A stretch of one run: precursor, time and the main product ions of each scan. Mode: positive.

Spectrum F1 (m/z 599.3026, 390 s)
mz, abundance
98.9809, 38
135.1132, 23
155.0065, 149
173.0164, 32
247.2360, 23
261.0310, 40
265.2437, 49
335.0648, 29
339.2807, 1000
340.2842, 213
341.2888, 26

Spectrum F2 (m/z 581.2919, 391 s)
mz, abundance
95.0827, 75
97.0978, 53
98.9810, 103
109.0987, 60
121.0985, 99
149.1298, 74
155.0060, 1000
184.0677, 77
247.2363, 89
265.2464, 158
266.2503, 50
267.1484, 89
317.0564, 55
337.0952, 147
339.2809, 322
340.2829, 95
578.3815, 359
579.3319, 356

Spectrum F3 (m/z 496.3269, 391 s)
mz, abundance
86.0940, 55
104.1041, 251
124.9965, 65
184.0688, 1000
185.0716, 62
258.1035, 26
313.2653, 49
478.3168, 35
496.3269, 164

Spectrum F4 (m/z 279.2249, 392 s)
mz, abundance
67.0530, 285
79.0528, 137
81.0678, 825
91.0502, 111
93.0673, 199
95.0826, 1000
107.0824, 206
109.0985, 280
119.0822, 120
121.0969, 162
123.1130, 134
131.0807, 122
133.0983, 79
135.1129, 165
137.1294, 106
145.0965, 73
147.1131, 94
149.1284, 76

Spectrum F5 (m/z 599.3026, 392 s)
mz, abundance
95.0818, 24
97.0985, 22
98.9818, 54
121.0978, 30
135.1151, 23
155.0065, 120
173.0177, 41
247.2344, 22
261.0316, 31
265.2474, 61
317.0583, 24
335.0651, 24
339.2814, 1000
340.2843, 256
341.2882, 37

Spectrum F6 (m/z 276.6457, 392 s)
mz, abundance
67.0522, 252
79.0513, 170
81.0678, 1000
91.0516, 224
93.0669, 222
95.0830, 972
105.0657, 183
107.0831, 170
109.0994, 286
119.0833, 101
121.0969, 150
123.1128, 120
131.0814, 143
135.1121, 172
145.0971, 161
149.1265, 119
184.0686, 94
215.0180, 101

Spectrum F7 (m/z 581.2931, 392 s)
mz, abundance
95.0820, 48
97.0994, 46
98.9807, 74
135.1123, 41
155.0064, 501
247.2366, 46
265.2466, 110
267.1517, 75
317.0573, 43
335.1821, 68
337.0947, 90
339.2817, 171
340.2876, 76
353.1888, 65
439.2223, 51
578.3757, 171
579.2337, 50
579.3353, 1000

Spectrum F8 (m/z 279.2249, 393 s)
mz, abundance
67.0530, 320
79.0520, 178
81.0677, 906
91.0522, 112
93.0672, 242
95.0829, 1000
107.0821, 165
109.0984, 442
117.0661, 85
121.0967, 138
123.1135, 109
131.0825, 202
135.1139, 147
137.1271, 83
145.0975, 101
147.1137, 112
149.1290, 137
159.1141, 137

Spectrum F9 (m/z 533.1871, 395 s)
mz, abundance
105.0305, 1000
106.0349, 79
163.0713, 739
164.0742, 98
178.9975, 48
197.0074, 53
215.0176, 127
301.1017, 29
359.0705, 61
362.1188, 835
363.1224, 96
399.1024, 81
503.1247, 982
504.1284, 336
505.1281, 56
521.1360, 130
522.1346, 40
531.3506, 142

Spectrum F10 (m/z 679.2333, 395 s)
mz, abundance
335.1815, 65
335.2081, 50
337.0961, 1000
338.0992, 195
339.1003, 27
353.1909, 76
365.1262, 639
366.1299, 138
659.3040, 35
677.3170, 33

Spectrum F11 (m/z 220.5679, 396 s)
mz, abundance
77.0356, 147
95.0459, 130
105.0055, 52
105.0307, 804
106.0349, 56
116.9973, 105
150.9800, 128
160.9868, 149
168.9910, 55
178.9953, 237
197.0075, 504
215.0174, 1000
216.0210, 81
217.0699, 64

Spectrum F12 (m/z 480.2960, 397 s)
mz, abundance
95.0838, 35
97.0977, 37
105.0299, 75
109.0993, 48
121.0983, 33
135.1123, 37
149.0560, 78
155.0054, 49
163.0708, 72
173.0175, 37
215.0168, 34
233.0718, 55
308.2865, 200
309.2877, 39
339.2813, 1000
340.2838, 257
362.1216, 41
478.3042, 107

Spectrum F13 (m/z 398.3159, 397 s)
mz, abundance
83.0812, 40
85.0260, 799
86.0311, 35
93.0676, 36
95.0824, 38
105.0300, 124
121.0622, 40
135.1117, 98
144.0974, 143
145.0988, 54
219.2066, 54
269.1677, 42
283.1521, 39
311.1829, 44
339.2468, 122
340.2441, 35
379.3109, 36
398.3156, 1000

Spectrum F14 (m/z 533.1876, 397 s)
mz, abundance
105.0304, 518
106.0325, 59
149.0576, 50
163.0715, 531
164.0739, 76
197.0061, 66
215.0173, 108
362.1191, 422
399.0962, 53
402.2739, 51
415.2679, 76
503.1243, 740
504.1300, 152
513.3350, 42
521.1345, 95
522.1331, 51
530.3420, 123
531.3517, 1000

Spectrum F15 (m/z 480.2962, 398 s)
mz, abundance
95.0825, 44
98.9808, 35
104.1029, 46
105.0304, 82
109.0985, 50
121.0969, 28
133.0884, 28
149.0557, 117
155.0047, 41
163.0712, 32
184.0682, 91
233.0721, 44
308.2868, 196
313.2647, 173
339.2800, 1000
340.2845, 275
341.2855, 29
478.3069, 47

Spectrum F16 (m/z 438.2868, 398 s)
mz, abundance
84.0771, 38
89.0573, 40
98.9804, 30
105.0315, 22
111.0421, 30
142.0235, 30
149.0568, 27
155.0066, 91
155.0657, 162
156.0660, 21
173.0731, 21
266.2776, 1000
267.2814, 217
284.2897, 233
285.2902, 56
364.2493, 82
420.2805, 49
438.2884, 115

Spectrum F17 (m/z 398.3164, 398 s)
mz, abundance
81.0681, 27
85.0261, 1000
86.0295, 24
93.0687, 25
121.0991, 66
125.0922, 30
135.1135, 64
137.1287, 26
144.0981, 166
149.1275, 23
197.0091, 27
219.2053, 57
237.2150, 66
269.1698, 28
339.2442, 157
340.2422, 23
345.1870, 47
398.3159, 865

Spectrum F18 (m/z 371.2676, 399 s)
mz, abundance
79.0535, 19
93.0692, 20
95.0820, 17
105.0306, 104
105.0673, 20
107.0826, 36
109.0981, 27
121.0992, 19
125.0967, 20
149.0568, 38
163.0706, 80
237.1281, 17
279.2225, 20
371.2680, 1000

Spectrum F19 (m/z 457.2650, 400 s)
mz, abundance
105.0293, 5
133.0961, 6
313.1562, 13
454.1779, 45
455.1837, 12
457.2644, 1000

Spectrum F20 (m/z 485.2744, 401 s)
mz, abundance
98.9818, 64
104.1039, 80
124.9953, 32
155.0066, 116
173.0180, 52
184.0684, 103
239.2300, 39
313.2658, 1000
314.2688, 231
315.2689, 35
401.1535, 25
419.1656, 217
420.1690, 32
437.1771, 188
438.1805, 28
482.3448, 45
483.1845, 36
483.3456, 28

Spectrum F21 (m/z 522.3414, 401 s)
mz, abundance
86.0937, 46
104.1039, 243
124.9961, 57
184.0684, 1000
185.0715, 59
258.1020, 32
339.2807, 55
504.3320, 42
522.3407, 191

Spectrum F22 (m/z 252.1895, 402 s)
mz, abundance
80.0473, 146
81.0554, 29
93.0542, 38
94.0625, 186
107.0700, 23
108.0781, 42
126.0476, 30
136.1092, 218
138.1241, 82
150.1235, 1000
151.1276, 75
164.1394, 463
165.1419, 43
182.1122, 102
196.1257, 90
206.1855, 417
207.1902, 23
252.1881, 389

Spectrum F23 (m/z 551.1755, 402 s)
mz, abundance
105.0299, 124
149.0558, 1000
150.0590, 96
163.0714, 55
193.0800, 75
333.0852, 26
548.3699, 74

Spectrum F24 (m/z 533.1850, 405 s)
mz, abundance
105.0303, 877
106.0334, 74
149.0554, 72
163.0707, 1000
164.0740, 110
197.0068, 74
215.0165, 137
301.1013, 264
362.1175, 721
363.1207, 82
381.0903, 115
399.1002, 488
400.1034, 118
503.1238, 723
504.1265, 233
505.1285, 45
521.1332, 286
522.1360, 84

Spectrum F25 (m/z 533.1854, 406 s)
mz, abundance
105.0302, 764
106.0332, 74
149.0556, 129
163.0706, 1000
164.0739, 114
197.0068, 70
215.0165, 114
301.1008, 252
319.0382, 51
362.1177, 733
363.1212, 94
381.0908, 110
399.0997, 460
400.1027, 113
503.1226, 761
504.1263, 248
521.1335, 232
522.1355, 77

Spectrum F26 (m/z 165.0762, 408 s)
mz, abundance
77.0364, 232
78.0390, 24
95.0460, 337
96.0495, 36
105.0314, 1000
106.0347, 157

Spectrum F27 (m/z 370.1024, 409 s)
mz, abundance
77.0371, 22
81.0673, 34
91.0519, 25
95.0461, 51
95.0833, 31
105.0302, 1000
106.0339, 42
150.9794, 26
163.0709, 472
164.0726, 57
175.1282, 22
230.9819, 27
253.0081, 69
311.0520, 43
316.9993, 24
367.1304, 61
368.1334, 66
368.2473, 129

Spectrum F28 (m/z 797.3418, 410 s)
mz, abundance
365.1228, 496
366.1260, 110
455.2086, 1000
456.2122, 258
457.2137, 35
793.4493, 27
793.9475, 52
794.4517, 28

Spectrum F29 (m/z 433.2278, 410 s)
mz, abundance
113.0184, 45
123.0028, 437
141.0130, 1000
150.9966, 67
155.0284, 450
156.0313, 53
159.0235, 566
163.0696, 43
169.0077, 849
170.0119, 62
173.0391, 197
183.0227, 407
187.0172, 708
197.0033, 54
201.0316, 219
215.0106, 158
229.0265, 58
243.0765, 48

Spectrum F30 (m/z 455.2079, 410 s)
mz, abundance
105.0289, 57
109.0979, 22
121.0980, 27
123.1141, 20
133.0971, 24
135.1125, 27
197.0037, 21
251.0818, 27
325.1503, 22
353.1395, 46
399.1490, 114
453.2907, 21
455.2099, 1000

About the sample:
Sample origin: Homo sapiens
Mass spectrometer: maXis
Preparation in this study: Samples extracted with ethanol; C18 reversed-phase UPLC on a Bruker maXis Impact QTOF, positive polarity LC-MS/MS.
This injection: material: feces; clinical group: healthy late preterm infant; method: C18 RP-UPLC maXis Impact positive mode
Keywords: SEED, untargeted metabolomics, skin, fecal, oral
MassIVE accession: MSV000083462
